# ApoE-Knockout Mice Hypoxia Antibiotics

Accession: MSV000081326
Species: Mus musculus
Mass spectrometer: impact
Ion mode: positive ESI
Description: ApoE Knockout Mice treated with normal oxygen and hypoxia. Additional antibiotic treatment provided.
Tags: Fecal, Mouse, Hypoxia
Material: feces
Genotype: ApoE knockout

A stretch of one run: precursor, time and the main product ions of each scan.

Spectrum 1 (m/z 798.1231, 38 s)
m/z (Th) | Abundance
93.9666 | 0.03
127.0870 | 0.03
160.0754 | 1.00
161.0780 | 0.15
177.1018 | 0.09
178.1038 | 0.04
205.0786 | 0.03
274.1143 | 0.03
300.0238 | 0.03
326.1561 | 0.03
344.1493 | 0.03
437.7459 | 0.03
454.1754 | 0.03
462.0005 | 0.03
540.0045 | 0.03
564.2333 | 0.03
578.1157 | 0.03
622.0295 | 0.15

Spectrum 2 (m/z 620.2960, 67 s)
m/z (Th) | Abundance
269.9381 | 0.06
287.9451 | 0.09
289.9415 | 0.08
329.9569 | 0.08
331.9529 | 0.15
351.9595 | 0.10
393.9686 | 0.19
395.9674 | 0.06
413.9759 | 0.17
415.9710 | 0.17
455.9862 | 0.22
457.9863 | 0.06
475.9933 | 0.27
477.9883 | 0.42
478.9930 | 0.07
540.0058 | 1.00
541.0070 | 0.12
558.0162 | 0.38

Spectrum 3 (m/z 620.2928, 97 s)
m/z (Th) | Abundance
245.9367 | 0.06
274.9307 | 0.05
287.9460 | 0.06
289.9445 | 0.07
331.9538 | 0.23
333.9492 | 0.08
351.9604 | 0.11
393.9693 | 0.24
395.9677 | 0.06
413.9768 | 0.13
415.9718 | 0.12
455.9862 | 0.19
457.9805 | 0.08
475.9932 | 0.20
477.9874 | 0.37
540.0054 | 1.00
541.0104 | 0.10
558.0163 | 0.36

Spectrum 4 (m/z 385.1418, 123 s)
m/z (Th) | Abundance
124.0753 | 0.17
125.0766 | 0.02
138.0910 | 0.05
162.0911 | 0.02
180.1010 | 1.00
181.1036 | 0.12
303.1696 | 0.05

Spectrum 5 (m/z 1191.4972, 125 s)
m/z (Th) | Abundance
337.2517 | 0.12
462.2666 | 1.00
463.2701 | 0.30
464.2670 | 0.08
478.2606 | 0.05
480.2769 | 0.69
481.2796 | 0.19
482.2783 | 0.07
498.2867 | 0.59
499.2912 | 0.18
500.2891 | 0.05
514.2822 | 0.05
516.2979 | 0.14
1013.5764 | 0.10
1014.5798 | 0.06
1031.5876 | 0.12
1032.5870 | 0.07
1111.5435 | 0.09

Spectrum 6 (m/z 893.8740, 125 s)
m/z (Th) | Abundance
126.0213 | 0.03
208.0636 | 0.03
209.1324 | 0.03
227.1420 | 0.02
319.2413 | 0.05
337.2516 | 0.25
338.2554 | 0.07
460.2483 | 0.03
462.2665 | 1.00
463.2699 | 0.31
464.2651 | 0.09
478.2618 | 0.07
480.2766 | 0.42
481.2805 | 0.13
482.2764 | 0.05
498.2871 | 0.28
499.2910 | 0.06
516.2963 | 0.04

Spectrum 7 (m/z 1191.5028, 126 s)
m/z (Th) | Abundance
337.2506 | 0.12
462.2668 | 1.00
463.2689 | 0.31
464.2683 | 0.07
480.2767 | 0.76
481.2795 | 0.21
482.2764 | 0.06
498.2879 | 0.62
499.2889 | 0.19
500.2897 | 0.06
516.2983 | 0.18
517.2992 | 0.05
1013.5776 | 0.14
1014.5822 | 0.08
1031.5896 | 0.13
1032.5917 | 0.07
1093.5325 | 0.05
1111.5427 | 0.08

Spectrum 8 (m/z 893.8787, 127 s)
m/z (Th) | Abundance
126.0204 | 0.04
208.0644 | 0.03
209.1348 | 0.03
319.2416 | 0.07
337.2523 | 0.28
338.2541 | 0.06
355.2642 | 0.04
462.2665 | 1.00
463.2689 | 0.39
464.2661 | 0.07
465.2673 | 0.04
480.2740 | 0.44
481.2801 | 0.14
482.2766 | 0.07
498.2865 | 0.27
499.2893 | 0.08
500.2839 | 0.03
516.2998 | 0.06

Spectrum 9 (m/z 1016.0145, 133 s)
m/z (Th) | Abundance
171.1134 | 0.22
183.1469 | 0.32
211.1418 | 0.31
267.1715 | 0.19
284.1961 | 0.25
312.1888 | 0.23
343.1648 | 0.25
344.1722 | 0.24
427.2166 | 0.30
462.2664 | 0.22
591.3163 | 1.00
592.3188 | 0.45
593.3288 | 0.90
594.3312 | 0.39
644.3201 | 0.82
645.3317 | 0.28
873.9177 | 0.26
874.9243 | 0.36

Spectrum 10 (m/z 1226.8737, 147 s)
m/z (Th) | Abundance
337.2523 | 0.04
355.2632 | 0.65
356.2661 | 0.15
373.2739 | 1.00
374.2768 | 0.21
375.2791 | 0.03
391.2833 | 0.14
392.2865 | 0.04
409.2927 | 0.03
817.5806 | 0.05
818.5840 | 0.03

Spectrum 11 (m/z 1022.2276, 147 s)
m/z (Th) | Abundance
159.1163 | 0.02
313.2158 | 0.02
337.2516 | 0.07
338.2544 | 0.02
355.2628 | 0.80
356.2658 | 0.21
357.2679 | 0.03
373.2730 | 1.00
374.2766 | 0.27
375.2793 | 0.04
391.2827 | 0.12
392.2862 | 0.05
409.2933 | 0.02
817.5779 | 0.02

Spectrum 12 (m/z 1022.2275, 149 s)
m/z (Th) | Abundance
159.1155 | 0.07
171.1175 | 0.03
173.1300 | 0.03
215.1735 | 0.03
247.1677 | 0.03
319.2451 | 0.03
337.1730 | 0.03
337.2502 | 0.08
338.2555 | 0.04
355.1864 | 0.20
355.2624 | 0.72
356.1940 | 0.06
356.2652 | 0.31
373.2721 | 1.00
374.2749 | 0.28
391.2834 | 0.18
392.2846 | 0.04
817.5723 | 0.05

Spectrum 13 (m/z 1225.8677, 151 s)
m/z (Th) | Abundance
337.2522 | 0.05
353.2474 | 0.02
355.2631 | 0.43
356.2660 | 0.11
371.2567 | 0.06
373.2733 | 1.00
374.2768 | 0.22
375.2783 | 0.03
389.2682 | 0.06
391.2839 | 0.86
392.2871 | 0.18
393.2895 | 0.03
407.2777 | 0.08
408.2812 | 0.02
817.5786 | 0.10
818.5820 | 0.05

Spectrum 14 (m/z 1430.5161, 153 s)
m/z (Th) | Abundance
337.2516 | 0.05
355.2631 | 0.42
356.2658 | 0.10
371.2572 | 0.04
373.2728 | 0.88
374.2765 | 0.24
375.2786 | 0.04
389.2705 | 0.03
391.2838 | 1.00
392.2869 | 0.23
393.2896 | 0.03
407.2793 | 0.07
817.5802 | 0.26
818.5822 | 0.12
819.5874 | 0.04

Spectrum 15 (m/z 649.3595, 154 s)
m/z (Th) | Abundance
166.0842 | 0.05
180.0964 | 0.04
192.1016 | 0.19
216.1015 | 0.04
218.1172 | 0.10
219.1204 | 0.03
234.1120 | 1.00
235.1153 | 0.17
236.1261 | 0.20
243.1023 | 0.09
343.1651 | 0.10
359.1960 | 0.19
360.1974 | 0.06
361.2070 | 0.05
381.1809 | 0.05
399.1908 | 0.05
400.1932 | 0.04
524.2778 | 0.05

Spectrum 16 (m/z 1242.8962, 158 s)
m/z (Th) | Abundance
355.2626 | 0.10
356.2654 | 0.02
373.2745 | 1.00
374.2773 | 0.23
375.2791 | 0.02
391.2836 | 0.09
392.2866 | 0.02
426.3211 | 0.30
427.3239 | 0.07
431.2760 | 0.02
799.5701 | 0.04
800.5731 | 0.02
817.5816 | 0.22
818.5851 | 0.10
819.5858 | 0.03

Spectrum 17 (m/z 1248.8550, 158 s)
m/z (Th) | Abundance
355.2627 | 0.15
356.2659 | 0.13
373.2731 | 1.00
374.2766 | 0.71
375.2789 | 0.18
391.2839 | 0.09
392.2862 | 0.08
426.3202 | 0.31
427.3227 | 0.24
428.3253 | 0.09
431.2766 | 0.72
432.2789 | 0.22
449.2863 | 0.15
817.5813 | 0.07
818.5836 | 0.18
819.5856 | 0.15
839.5627 | 0.22
840.5673 | 0.12

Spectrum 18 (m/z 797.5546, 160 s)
m/z (Th) | Abundance
147.1157 | 0.04
223.1680 | 0.04
245.1540 | 0.04
247.1681 | 0.08
261.1855 | 0.05
335.2361 | 0.05
337.2524 | 0.08
353.2465 | 0.17
354.2520 | 0.05
355.2628 | 0.78
356.2650 | 0.21
371.2570 | 0.10
372.2619 | 0.04
373.2726 | 1.00
374.2753 | 0.25
375.2814 | 0.04
389.2672 | 0.18
390.2700 | 0.06

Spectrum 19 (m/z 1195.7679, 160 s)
m/z (Th) | Abundance
204.0864 | 0.05
267.1718 | 0.05
299.2077 | 0.05
343.1713 | 0.42
344.1758 | 0.19
355.2629 | 0.24
356.2610 | 0.07
357.2711 | 0.04
363.1742 | 0.04
373.2719 | 1.00
374.2764 | 0.27
375.2178 | 0.05
375.2781 | 0.07
391.2830 | 0.10
431.2793 | 0.07
480.1768 | 0.04
799.5716 | 0.06
817.5770 | 0.08

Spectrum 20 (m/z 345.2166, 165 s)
m/z (Th) | Abundance
146.0594 | 0.43
147.0554 | 0.24
161.0698 | 0.19
162.0551 | 0.11
170.0600 | 0.15
172.0401 | 0.08
184.0759 | 0.31
185.0727 | 0.14
186.0818 | 0.09
187.0871 | 0.12
205.0597 | 0.10
206.0672 | 0.26
216.0650 | 0.15
219.0771 | 0.27
284.2002 | 0.44
285.1961 | 1.00
286.1986 | 0.16
345.2169 | 0.15

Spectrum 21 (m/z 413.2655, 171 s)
m/z (Th) | Abundance
93.0688 | 0.08
95.0850 | 0.12
105.0681 | 0.11
107.0861 | 0.09
109.1005 | 0.10
121.1045 | 0.10
129.0728 | 0.08
133.1008 | 0.14
145.0982 | 0.13
161.1324 | 0.09
171.1205 | 0.12
187.1493 | 0.09
197.1340 | 0.13
199.1486 | 0.13
213.1659 | 0.11
277.1862 | 0.11
395.3105 | 0.10
413.2671 | 1.00

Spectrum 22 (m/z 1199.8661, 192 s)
m/z (Th) | Abundance
415.2819 | 1.00
416.2845 | 0.23
417.2879 | 0.04
433.2918 | 0.21
434.2953 | 0.07
807.5730 | 0.14
808.5771 | 0.08
809.5793 | 0.03

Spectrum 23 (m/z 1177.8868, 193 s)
m/z (Th) | Abundance
339.2683 | 0.12
340.2711 | 0.03
357.2800 | 1.00
357.8999 | 0.04
358.2829 | 0.59
359.2848 | 0.06
375.2898 | 0.41
376.2922 | 0.08
393.2990 | 0.03
767.5809 | 0.04
768.5823 | 0.02
785.5928 | 0.27
786.5953 | 0.14
787.5968 | 0.03

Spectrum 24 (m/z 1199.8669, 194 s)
m/z (Th) | Abundance
415.2819 | 1.00
416.2847 | 0.28
417.2872 | 0.04
433.2920 | 0.24
434.2944 | 0.07
807.5719 | 0.15
808.5752 | 0.09
809.5784 | 0.02

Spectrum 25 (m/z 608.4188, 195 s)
m/z (Th) | Abundance
121.0995 | 0.11
147.1165 | 0.11
181.1222 | 0.19
195.1355 | 0.18
229.1966 | 0.16
357.2781 | 1.00
358.2810 | 0.48
403.2682 | 0.10
414.2439 | 0.11
429.2341 | 0.16
431.2447 | 0.43
432.2476 | 0.11
447.2429 | 0.33
449.2576 | 0.46
450.2638 | 0.14
465.2570 | 0.19
466.2588 | 0.10
467.2660 | 0.22

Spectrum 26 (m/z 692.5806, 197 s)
m/z (Th) | Abundance
252.2675 | 0.08
264.2664 | 0.03
265.2534 | 0.02
282.2789 | 1.00
283.2808 | 0.19
284.2872 | 0.03
300.2882 | 0.11
301.2911 | 0.03
357.2797 | 0.03

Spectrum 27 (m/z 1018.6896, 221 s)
m/z (Th) | Abundance
104.1059 | 0.16
184.0732 | 1.00
185.0762 | 0.07
186.0767 | 0.03
459.2452 | 0.10
460.2518 | 0.04
461.2475 | 0.03
478.3231 | 0.04
496.3372 | 0.51
497.3414 | 0.15
498.3450 | 0.03
518.3206 | 0.12
519.3224 | 0.09
520.3292 | 0.03
522.3532 | 0.34
523.3559 | 0.10
524.3590 | 0.03
1018.6875 | 0.07

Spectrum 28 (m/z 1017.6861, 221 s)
m/z (Th) | Abundance
104.1060 | 0.32
105.1080 | 0.03
184.0731 | 1.00
185.0780 | 0.05
459.2476 | 0.19
460.2500 | 0.08
478.3265 | 0.04
496.3389 | 0.72
497.3414 | 0.18
498.3441 | 0.03
504.3366 | 0.03
518.3200 | 0.39
519.3221 | 0.15
520.3286 | 0.07
522.3544 | 0.36
523.3540 | 0.19
1014.6618 | 0.04
1017.6812 | 0.13

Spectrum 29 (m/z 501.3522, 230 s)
m/z (Th) | Abundance
97.1021 | 0.07
104.1076 | 0.13
105.0721 | 0.08
124.9984 | 0.11
159.1022 | 0.07
177.0972 | 0.07
184.0714 | 0.18
185.0724 | 0.08
186.0799 | 0.09
187.1125 | 0.07
202.0455 | 0.08
266.0120 | 0.08
313.2789 | 0.09
443.2607 | 0.14
445.2669 | 0.20
459.6917 | 0.07
499.3243 | 0.09
501.3535 | 1.00

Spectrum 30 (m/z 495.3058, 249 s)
m/z (Th) | Abundance
86.0951 | 0.07
98.9827 | 0.22
104.1068 | 0.43
105.0685 | 0.07
110.1025 | 0.05
110.1234 | 0.05
124.9995 | 0.15
125.0949 | 0.05
133.1049 | 0.05
149.0901 | 0.09
155.0093 | 0.75
165.0883 | 0.06
171.0792 | 0.06
184.0732 | 1.00
185.0777 | 0.10
202.1132 | 0.05
212.1230 | 0.06
478.3251 | 0.11

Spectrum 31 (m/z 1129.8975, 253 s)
m/z (Th) | Abundance
149.1323 | 0.05
163.1478 | 0.04
169.1220 | 0.04
177.1628 | 0.04
191.1798 | 0.03
195.1383 | 0.05
209.1531 | 0.05
223.1692 | 0.04
235.1679 | 0.03
245.2264 | 0.03
249.1845 | 0.04
263.1997 | 0.03
323.2724 | 0.07
341.2835 | 0.15
342.2869 | 0.05
359.2942 | 1.00
360.2970 | 0.24
361.3010 | 0.04

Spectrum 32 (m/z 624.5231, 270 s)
m/z (Th) | Abundance
323.2549 | 0.64
324.2574 | 0.14
325.2612 | 0.02
331.9505 | 0.02
393.9698 | 0.05
413.9789 | 0.02
415.9727 | 0.02
455.9893 | 0.03
475.9917 | 0.03
477.9880 | 0.08
540.0051 | 0.15
541.0049 | 0.02
558.0164 | 0.06
622.0285 | 1.00

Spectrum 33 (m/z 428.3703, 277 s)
m/z (Th) | Abundance
85.0273 | 0.33
95.0662 | 0.09
109.0988 | 0.10
115.0912 | 0.11
123.0807 | 0.09
137.0928 | 0.11
144.1027 | 0.12
163.0759 | 0.12
165.0920 | 1.00
166.0327 | 0.10
166.0933 | 0.28
184.0745 | 0.13
205.1227 | 0.11
240.1076 | 0.10
300.1685 | 0.09
370.2875 | 0.10
426.3590 | 0.11
428.3689 | 0.18

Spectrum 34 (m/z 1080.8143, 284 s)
m/z (Th) | Abundance
86.0947 | 0.10
146.9814 | 0.38
164.9929 | 0.09
577.5157 | 0.21
597.4838 | 0.11
599.5029 | 0.20
600.5117 | 0.13
601.5132 | 0.09
721.4799 | 0.11
722.4764 | 0.14
723.4924 | 0.41
724.4945 | 0.18
725.5052 | 0.09
780.5482 | 0.11
781.5516 | 0.13
782.5654 | 1.00
783.5682 | 0.72
784.5738 | 0.21

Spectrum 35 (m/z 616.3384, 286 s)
m/z (Th) | Abundance
89.0605 | 0.15
90.0623 | 0.10
133.0852 | 0.31
140.0695 | 0.12
177.1092 | 0.18
184.8876 | 0.11
221.1431 | 0.09
297.0916 | 0.10
299.2551 | 0.13
300.2612 | 0.17
310.0959 | 0.09
321.2393 | 1.00
322.2446 | 0.17
344.0882 | 0.17
415.2498 | 0.14
480.2923 | 0.09
598.3217 | 0.09
616.3438 | 0.43

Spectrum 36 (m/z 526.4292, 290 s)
m/z (Th) | Abundance
89.0608 | 0.06
98.9912 | 0.06
104.1058 | 0.35
124.9977 | 0.08
133.0847 | 0.29
155.0052 | 0.06
163.0150 | 0.08
177.1151 | 0.06
184.0726 | 1.00
186.0772 | 0.06
235.1655 | 0.06
258.1080 | 0.06
275.1676 | 0.06
327.2005 | 0.12
341.3046 | 0.08
454.8675 | 0.05
506.3499 | 0.07
524.3631 | 0.07

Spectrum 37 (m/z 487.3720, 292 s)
m/z (Th) | Abundance
93.0672 | 0.04
95.0818 | 0.04
97.1139 | 0.04
188.1402 | 0.04
193.1138 | 0.04
197.0824 | 0.11
198.0879 | 0.05
215.0363 | 0.04
245.1171 | 0.04
264.1706 | 0.04
272.2059 | 0.04
315.2759 | 0.04
346.0841 | 0.04
382.7528 | 0.04
397.2683 | 0.05
402.2566 | 0.04
485.3615 | 0.09
487.3673 | 1.00

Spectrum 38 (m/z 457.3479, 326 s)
m/z (Th) | Abundance
81.0687 | 0.10
109.0665 | 0.07
117.0695 | 0.08
133.0992 | 0.08
146.0565 | 0.08
149.0573 | 0.07
159.0912 | 0.07
166.0520 | 0.07
179.0718 | 0.08
205.1237 | 0.05
206.1162 | 0.08
231.0993 | 0.08
233.0753 | 0.08
240.1022 | 0.06
261.1325 | 0.09
373.2212 | 0.08
389.2238 | 0.09
457.3491 | 1.00

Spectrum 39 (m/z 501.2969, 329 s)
m/z (Th) | Abundance
116.9923 | 0.04
135.1240 | 0.05
138.1008 | 0.05
148.1273 | 0.05
159.1180 | 0.05
170.1469 | 0.04
184.0762 | 0.05
185.0799 | 0.04
189.0783 | 0.04
197.0686 | 0.04
237.1087 | 0.05
260.1243 | 0.05
321.2819 | 0.05
443.2629 | 0.04
483.3565 | 0.06
499.2842 | 0.05
499.3867 | 0.07
501.2962 | 1.00

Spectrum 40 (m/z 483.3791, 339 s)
m/z (Th) | Abundance
95.0876 | 0.12
104.1091 | 0.14
131.0851 | 0.11
135.1263 | 0.11
165.0916 | 0.24
166.0926 | 0.11
184.0762 | 0.12
190.1175 | 0.11
193.1166 | 0.12
194.1280 | 0.16
199.1488 | 0.10
321.2787 | 0.22
322.2753 | 0.15
341.2050 | 0.13
382.3244 | 0.11
453.3680 | 0.16
481.3634 | 0.14
483.3803 | 1.00

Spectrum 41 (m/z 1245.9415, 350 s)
m/z (Th) | Abundance
146.9806 | 0.29
147.9847 | 0.06
184.0758 | 0.07
366.1401 | 0.06
577.5213 | 0.12
579.5210 | 0.07
599.4965 | 0.16
600.5062 | 0.13
722.4725 | 0.07
723.4893 | 0.27
724.4951 | 0.14
780.5483 | 0.21
781.5502 | 0.07
782.4288 | 0.06
782.5651 | 1.00
783.5674 | 0.52
784.5286 | 0.10
784.5839 | 0.22

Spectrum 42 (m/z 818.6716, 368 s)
m/z (Th) | Abundance
86.0935 | 0.06
98.9825 | 0.04
146.9827 | 0.06
183.1438 | 0.03
184.0732 | 1.00
185.0754 | 0.12
186.0741 | 0.03
250.2504 | 0.03
270.2773 | 0.03
282.2768 | 0.12
283.2817 | 0.06
620.5948 | 0.04
638.5032 | 0.03
638.6095 | 0.11
639.6114 | 0.09
640.6129 | 0.07
656.6188 | 0.06
757.5488 | 0.06

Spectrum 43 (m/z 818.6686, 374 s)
m/z (Th) | Abundance
97.0915 | 0.03
124.9996 | 0.11
184.0723 | 1.00
185.0454 | 0.03
185.0764 | 0.13
264.2673 | 0.04
282.2782 | 0.12
300.2903 | 0.11
620.5973 | 0.05
635.5080 | 0.04
638.5118 | 0.04
638.6119 | 0.16
639.6059 | 0.05
656.6211 | 0.06
657.6254 | 0.05
814.6476 | 0.04
815.6085 | 0.05
816.6179 | 0.04

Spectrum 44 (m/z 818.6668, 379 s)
m/z (Th) | Abundance
125.0005 | 0.04
143.0732 | 0.04
146.9834 | 0.06
184.0724 | 1.00
185.0751 | 0.12
186.0786 | 0.09
264.2672 | 0.04
265.2569 | 0.03
282.2767 | 0.13
293.2160 | 0.03
300.2514 | 0.03
300.2915 | 0.06
310.3005 | 0.03
353.2896 | 0.03
620.5907 | 0.05
638.6070 | 0.14
639.6101 | 0.03
656.6172 | 0.10

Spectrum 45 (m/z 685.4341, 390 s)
m/z (Th) | Abundance
85.0944 | 0.05
117.0910 | 0.05
125.0549 | 0.04
179.1012 | 0.05
184.0754 | 0.08
253.2016 | 0.05
314.2657 | 0.05
315.1948 | 0.05
353.2487 | 0.05
390.2737 | 0.05
497.2703 | 0.08
552.3375 | 0.06
553.3289 | 0.07
609.3944 | 0.07
636.4323 | 0.05
643.4900 | 0.05
665.4554 | 0.06
685.4328 | 1.00

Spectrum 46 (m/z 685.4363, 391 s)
m/z (Th) | Abundance
86.0949 | 0.03
137.0569 | 0.03
175.1336 | 0.03
225.1604 | 0.03
353.2388 | 0.04
376.2670 | 0.03
440.2086 | 0.03
496.2720 | 0.07
497.2641 | 0.04
511.4720 | 0.03
552.3463 | 0.04
553.3282 | 0.05
608.3679 | 0.03
610.3688 | 0.03
610.4070 | 0.04
665.4615 | 0.04
666.4654 | 0.03
685.4332 | 1.00

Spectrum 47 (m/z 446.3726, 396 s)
m/z (Th) | Abundance
97.1022 | 0.05
135.1217 | 0.04
136.0698 | 0.05
136.0878 | 0.08
149.1011 | 0.05
151.0735 | 0.04
163.0785 | 0.04
164.0812 | 0.54
165.0900 | 1.00
166.0929 | 0.08
175.1137 | 0.05
177.0948 | 0.09
189.0899 | 0.08
191.1056 | 0.05
205.1228 | 0.21
232.1521 | 0.05
428.3638 | 0.47
429.3640 | 0.21

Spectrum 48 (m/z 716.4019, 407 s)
m/z (Th) | Abundance
119.0835 | 1.00
120.0874 | 0.24
129.0513 | 0.10
164.9194 | 0.10
171.0133 | 0.11
184.0732 | 0.58
199.1122 | 0.13
219.0881 | 0.08
237.1009 | 0.18
239.0957 | 0.08
263.1264 | 0.14
303.1801 | 0.21
304.1864 | 0.14
331.2579 | 0.08
395.2022 | 0.08
700.3704 | 0.10
714.4904 | 0.11
714.5352 | 0.08

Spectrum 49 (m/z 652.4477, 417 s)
m/z (Th) | Abundance
162.0909 | 0.10
164.9184 | 0.10
177.0603 | 0.09
178.1272 | 0.11
218.1526 | 1.00
219.1548 | 0.22
233.8148 | 0.13
243.2077 | 0.09
252.2639 | 0.10
264.2661 | 0.39
265.2672 | 0.10
266.2820 | 0.13
300.2893 | 0.09
302.2979 | 0.11
435.3006 | 0.89
436.3007 | 0.31
636.6206 | 0.11
649.5435 | 0.11

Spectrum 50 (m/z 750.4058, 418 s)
m/z (Th) | Abundance
125.0037 | 0.07
164.9214 | 0.06
184.0730 | 1.00
185.0770 | 0.09
440.2831 | 0.06
456.9554 | 0.07
497.3260 | 0.05
585.3975 | 0.07
596.5997 | 0.06
693.3450 | 0.11
709.3809 | 0.92
710.3814 | 0.58
711.3807 | 0.49
712.3842 | 0.14
713.3634 | 0.06
747.5798 | 0.07
748.5831 | 0.06
748.6709 | 0.07

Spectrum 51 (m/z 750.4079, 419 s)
m/z (Th) | Abundance
86.0949 | 0.11
117.0873 | 0.13
125.0015 | 0.07
164.9169 | 0.09
175.1339 | 0.12
184.0733 | 0.86
185.0772 | 0.18
265.1395 | 0.07
313.1878 | 0.08
546.0020 | 0.07
563.3591 | 0.07
693.3557 | 0.12
709.2852 | 0.08
709.3785 | 1.00
710.3857 | 0.66
711.3751 | 0.72
712.3834 | 0.20
748.4314 | 0.08

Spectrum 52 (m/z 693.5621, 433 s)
m/z (Th) | Abundance
83.0476 | 0.07
95.0865 | 0.06
141.1220 | 0.05
184.0736 | 0.13
239.1152 | 0.05
264.2645 | 0.13
350.2234 | 0.06
353.2635 | 0.09
389.2528 | 0.05
447.3559 | 0.06
447.9542 | 0.06
474.4491 | 0.06
487.3224 | 0.05
544.5508 | 0.05
552.5355 | 0.05
615.3986 | 0.05
621.4524 | 0.05
693.5606 | 1.00

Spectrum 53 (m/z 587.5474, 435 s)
m/z (Th) | Abundance
93.0692 | 0.09
108.0954 | 0.10
145.0187 | 0.09
161.0934 | 0.09
299.1380 | 0.09
343.1693 | 0.10
475.9966 | 0.06
558.0109 | 0.06
585.5321 | 0.09
587.5525 | 1.00
